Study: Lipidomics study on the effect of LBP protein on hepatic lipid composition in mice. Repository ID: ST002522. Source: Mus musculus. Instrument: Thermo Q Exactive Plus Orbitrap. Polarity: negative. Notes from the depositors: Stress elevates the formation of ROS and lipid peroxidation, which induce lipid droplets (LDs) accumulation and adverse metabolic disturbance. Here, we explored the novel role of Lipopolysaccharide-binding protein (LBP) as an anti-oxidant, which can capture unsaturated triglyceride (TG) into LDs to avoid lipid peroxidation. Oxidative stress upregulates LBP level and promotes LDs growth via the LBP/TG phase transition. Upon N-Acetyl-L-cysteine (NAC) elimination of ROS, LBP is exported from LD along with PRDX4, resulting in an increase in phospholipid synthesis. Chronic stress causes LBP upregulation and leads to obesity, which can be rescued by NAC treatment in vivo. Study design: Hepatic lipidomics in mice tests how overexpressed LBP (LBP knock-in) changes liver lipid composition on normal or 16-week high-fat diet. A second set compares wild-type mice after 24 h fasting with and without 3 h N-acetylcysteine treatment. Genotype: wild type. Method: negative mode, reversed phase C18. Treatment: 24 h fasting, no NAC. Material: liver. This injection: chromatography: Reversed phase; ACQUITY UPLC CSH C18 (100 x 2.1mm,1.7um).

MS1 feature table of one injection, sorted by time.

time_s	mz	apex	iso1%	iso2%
779	208.0645	3.9e5	-	-
779	1033.7477	3.2e5	75	-
779	758.6072	2.2e5	55	-
779	972.7353	2.0e5	69	-
779	641.5377	1.8e5	-	-
779	361.1634	8.2e4	-	-
779	387.1144	7.1e4	-	-
781	220.1464	6.6e4	-	-
781	214.9973	5.9e4	-	-
782	726.5606	5.9e5	57	17
782	876.6830	2.9e5	60	-
782	943.6544	2.0e5	75	25
782	973.6692	1.3e5	-	-
782	1046.6266	1.2e5	78	-
782	891.7183	1.1e5	-	-
782	902.6984	8.4e4	83	-
783	849.6628	8.4e5	53	44
783	215.1735	5.7e5	-	-
783	214.9294	4.9e5	16	-
783	1742.3702	3.4e5	122	75
783	808.6228	2.8e5	44	-
783	215.1802	2.7e5	-	-
783	938.6895	2.3e5	63	-
783	1004.6153	1.2e5	73	-
783	1007.6255	8.6e4	-	-
785	711.5601	9.1e5	36	8
785	737.5765	3.7e5	38	-
785	710.5636	2.0e5	-	-
785	301.2223	2.0e5	-	-
785	989.6472	1.7e5	64	-
785	1076.7722	1.4e5	51	-
785	974.6749	1.3e5	40	-
785	314.2419	6.8e4	-	-
786	728.6416	3.8e5	60	-
786	782.6081	9.6e4	-	-
786	1011.6401	9.1e4	59	-
787	995.6670	8.2e5	57	21
787	872.6846	2.5e5	69	21
787	917.6511	1.9e5	63	47
787	712.6450	1.4e5	-	-
